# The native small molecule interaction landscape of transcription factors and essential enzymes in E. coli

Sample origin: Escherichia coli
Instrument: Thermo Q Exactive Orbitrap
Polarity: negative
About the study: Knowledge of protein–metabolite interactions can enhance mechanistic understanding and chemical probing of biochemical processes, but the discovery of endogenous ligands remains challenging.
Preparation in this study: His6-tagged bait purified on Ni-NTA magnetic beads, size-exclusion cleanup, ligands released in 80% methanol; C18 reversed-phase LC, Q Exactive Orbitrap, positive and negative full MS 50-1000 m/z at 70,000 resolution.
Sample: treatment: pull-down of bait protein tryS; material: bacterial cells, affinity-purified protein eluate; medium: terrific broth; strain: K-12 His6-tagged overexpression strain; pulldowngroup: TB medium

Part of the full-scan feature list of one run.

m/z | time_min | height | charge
838.390 | 1.13 | 1.8e5 | -
705.771 | 1.13 | 1.8e5 | -
877.220 | 1.13 | 1.7e5 | -
127.000 | 1.13 | 1.6e5 | -
780.762 | 1.13 | 1.6e5 | -
444.894 | 1.13 | 1.5e5 | -
1143.118 | 1.13 | 1.5e5 | 2
895.700 | 1.13 | 1.5e5 | 3
400.867 | 1.15 | 1.7e7 | 1
294.903 | 1.15 | 5.4e6 | 1
347.885 | 1.15 | 4.4e6 | 1
401.369 | 1.15 | 7.1e5 | -
692.781 | 1.15 | 4.4e5 | -
747.739 | 1.15 | 2.7e5 | -
643.796 | 1.15 | 1.6e5 | -
568.831 | 1.15 | 1.4e5 | -
714.753 | 1.17 | 2.6e5 | -
211.952 | 1.17 | 2.0e5 | -
853.703 | 1.17 | 1.8e5 | -
227.947 | 1.17 | 1.7e5 | -
334.896 | 1.19 | 1.4e7 | -
268.924 | 1.19 | 8.6e6 | -
440.860 | 1.19 | 6.0e6 | 1
367.881 | 1.19 | 5.7e6 | 1
312.914 | 1.19 | 1.5e6 | -
480.852 | 1.19 | 1.2e6 | -
348.387 | 1.19 | 3.9e5 | 2
694.757 | 1.19 | 3.5e5 | -
336.900 | 1.19 | 2.7e5 | -
458.826 | 1.19 | 2.6e5 | -
387.878 | 1.19 | 2.6e5 | -
343.896 | 1.19 | 2.5e5 | -
429.846 | 1.19 | 2.2e5 | -
359.891 | 1.19 | 2.0e5 | -
548.825 | 1.19 | 1.5e5 | -
246.942 | 1.19 | 1.4e5 | -
335.397 | 1.19 | 1.4e5 | -
228.931 | 1.21 | 1.6e7 | 1
162.959 | 1.21 | 1.4e7 | 1
188.938 | 1.21 | 3.7e6 | 1
206.949 | 1.21 | 1.6e6 | -
140.977 | 1.21 | 1.6e6 | -
314.899 | 1.21 | 4.8e5 | -
368.383 | 1.21 | 4.7e5 | 2
277.924 | 1.21 | 3.1e5 | -
376.864 | 1.21 | 3.0e5 | -
436.844 | 1.21 | 3.0e5 | -
187.954 | 1.21 | 1.8e5 | -
119.052 | 1.21 | 1.8e5 | -
237.931 | 1.21 | 1.6e5 | -
482.829 | 1.21 | 1.6e5 | -
396.861 | 1.23 | 4.1e5 | -
134.893 | 1.25 | 1.5e6 | -
272.921 | 1.25 | 3.8e5 | -
449.843 | 1.25 | 2.7e5 | -
269.927 | 1.25 | 2.1e5 | -
135.893 | 1.25 | 2.0e5 | -
293.920 | 1.25 | 1.8e5 | -
384.875 | 1.25 | 1.5e5 | -
165.040 | 1.27 | 1.2e6 | -
202.952 | 1.27 | 1.2e6 | -
370.872 | 1.27 | 3.2e5 | -
149.008 | 1.27 | 2.6e5 | -
198.936 | 1.27 | 1.5e5 | -
171.959 | 1.29 | 1.7e5 | -
304.901 | 1.29 | 1.7e5 | -
224.915 | 1.31 | 3.1e5 | -
264.908 | 1.31 | 2.7e5 | -
158.943 | 1.31 | 1.9e5 | -
125.899 | 1.35 | 1.5e5 | -
177.076 | 1.47 | 1.9e5 | -
231.087 | 1.49 | 2.0e5 | -
156.029 | 1.53 | 2.2e5 | -
214.108 | 1.53 | 1.5e5 | -
130.050 | 1.65 | 2.8e5 | -
214.108 | 3.30 | 4.9e5 | 1
198.040 | 3.41 | 4.3e5 | 1
168.029 | 3.43 | 1.8e5 | -
170.081 | 3.53 | 6.3e5 | 1
277.129 | 3.53 | 3.4e5 | 1
126.091 | 3.53 | 2.1e5 | 1
152.034 | 3.55 | 3.8e5 | 1
228.123 | 3.70 | 3.9e5 | 1
335.171 | 3.85 | 1.5e5 | 1
184.097 | 4.07 | 7.7e5 | 1
140.107 | 4.07 | 2.4e5 | 1
243.160 | 4.20 | 2.2e5 | 1
133.013 | 5.03 | 2.0e5 | -
170.978 | 5.09 | 2.7e5 | -
133.068 | 5.11 | 1.8e5 | -
194.905 | 5.17 | 5.3e6 | -
172.957 | 5.17 | 9.7e5 | -
195.905 | 5.17 | 8.5e5 | 1
216.853 | 5.17 | 3.2e5 | -
192.910 | 5.17 | 2.7e5 | -
196.902 | 5.17 | 2.2e5 | -
242.176 | 5.20 | 1.4e6 | 1
119.052 | 5.26 | 2.2e5 | -
133.068 | 5.28 | 4.5e5 | 1
311.186 | 5.51 | 1.5e5 | -
159.083 | 5.64 | 5.7e5 | 1
162.959 | 5.68 | 1.7e5 | -
228.931 | 5.79 | 1.5e5 | -
167.052 | 6.00 | 2.2e5 | -
157.122 | 6.07 | 1.5e6 | 1
154.946 | 6.13 | 5.3e5 | -
294.831 | 6.26 | 1.4e5 | -
227.165 | 6.32 | 2.3e5 | 1
272.883 | 6.38 | 7.8e5 | -
273.883 | 6.38 | 1.5e5 | -
240.870 | 6.40 | 9.7e5 | -
237.871 | 6.40 | 6.1e5 | -
234.872 | 6.40 | 5.7e5 | -
239.871 | 6.40 | 3.7e5 | -
236.870 | 6.40 | 3.6e5 | -
242.872 | 6.40 | 3.6e5 | -
118.926 | 6.40 | 3.3e5 | -
171.138 | 6.49 | 8.2e5 | 1
293.176 | 6.49 | 7.9e5 | 1
309.170 | 6.51 | 1.5e5 | 1
238.869 | 6.53 | 6.5e5 | -
221.121 | 6.55 | 1.7e5 | -
125.899 | 6.65 | 1.6e5 | -
185.154 | 6.70 | 2.4e5 | -
313.238 | 6.70 | 1.8e5 | -
120.065 | 6.74 | 2.5e5 | -
221.121 | 6.76 | 2.3e6 | 1
447.134 | 6.78 | 2.6e5 | 1
193.071 | 6.82 | 1.0e6 | 1
165.040 | 6.84 | 2.1e6 | 1
199.169 | 6.84 | 2.0e6 | 1
318.207 | 6.84 | 6.0e5 | 1
149.008 | 6.84 | 4.6e5 | -
166.039 | 6.84 | 2.1e5 | -
179.055 | 6.84 | 1.6e5 | -
412.966 | 6.86 | 3.0e5 | -
368.976 | 6.86 | 2.1e5 | -
279.917 | 6.90 | 4.4e5 | -
270.207 | 6.90 | 2.1e5 | -
444.972 | 6.90 | 1.6e5 | -
156.894 | 6.97 | 5.5e5 | -
213.185 | 6.99 | 5.1e5 | 1
164.894 | 6.99 | 3.6e5 | -
299.259 | 6.99 | 1.8e5 | -
162.892 | 7.01 | 8.9e5 | -
121.065 | 7.01 | 5.3e5 | 1
355.285 | 7.01 | 1.5e5 | -
494.969 | 7.03 | 1.8e5 | -
159.893 | 7.05 | 5.9e5 | -
123.901 | 7.09 | 5.5e5 | -
161.912 | 7.09 | 2.4e5 | -
125.899 | 7.09 | 1.9e5 | -
339.290 | 7.09 | 1.3e5 | -
227.201 | 7.13 | 9.9e6 | 1
160.892 | 7.15 | 6.1e5 | -
341.280 | 7.15 | 1.8e5 | -
184.983 | 7.17 | 1.3e6 | -
226.181 | 7.19 | 3.4e5 | -
158.892 | 7.19 | 3.4e5 | -
179.055 | 7.19 | 1.8e5 | -
361.205 | 7.21 | 2.8e5 | -
120.995 | 7.21 | 1.8e5 | -
239.059 | 7.23 | 4.5e6 | 1
223.028 | 7.23 | 2.7e6 | 1
240.058 | 7.23 | 5.6e5 | -
224.027 | 7.23 | 3.9e5 | -
212.074 | 7.23 | 3.6e5 | -
265.147 | 7.25 | 1.1e8 | 1
297.152 | 7.25 | 3.2e6 | 1
648.418 | 7.25 | 1.7e6 | 1
253.217 | 7.25 | 2.4e5 | 1
241.217 | 7.27 | 3.5e6 | 1
365.072 | 7.27 | 1.5e6 | 1
594.962 | 7.27 | 2.9e5 | -
553.284 | 7.27 | 2.9e5 | -
408.206 | 7.27 | 1.7e5 | -
305.140 | 7.27 | 1.3e5 | -
439.112 | 7.29 | 1.8e5 | -
265.108 | 7.31 | 1.4e6 | 1
385.165 | 7.31 | 5.1e5 | 1
145.049 | 7.31 | 4.8e5 | -
431.170 | 7.31 | 4.8e5 | -
119.049 | 7.31 | 2.4e5 | -
412.176 | 7.31 | 1.3e5 | -
134.893 | 7.33 | 2.6e6 | -
194.905 | 7.33 | 1.3e6 | -
321.174 | 7.33 | 1.2e6 | -
136.890 | 7.33 | 8.4e5 | -
216.853 | 7.33 | 7.6e5 | -
272.883 | 7.33 | 3.7e5 | 1
228.965 | 7.33 | 3.3e5 | -
135.893 | 7.33 | 2.8e5 | -
178.843 | 7.33 | 2.8e5 | -
180.841 | 7.33 | 2.8e5 | -
165.073 | 7.33 | 2.4e5 | -
195.905 | 7.33 | 2.1e5 | -
217.853 | 7.33 | 1.8e5 | -
397.332 | 7.33 | 1.7e5 | -
453.285 | 7.33 | 1.4e5 | -
279.232 | 7.35 | 2.4e5 | -
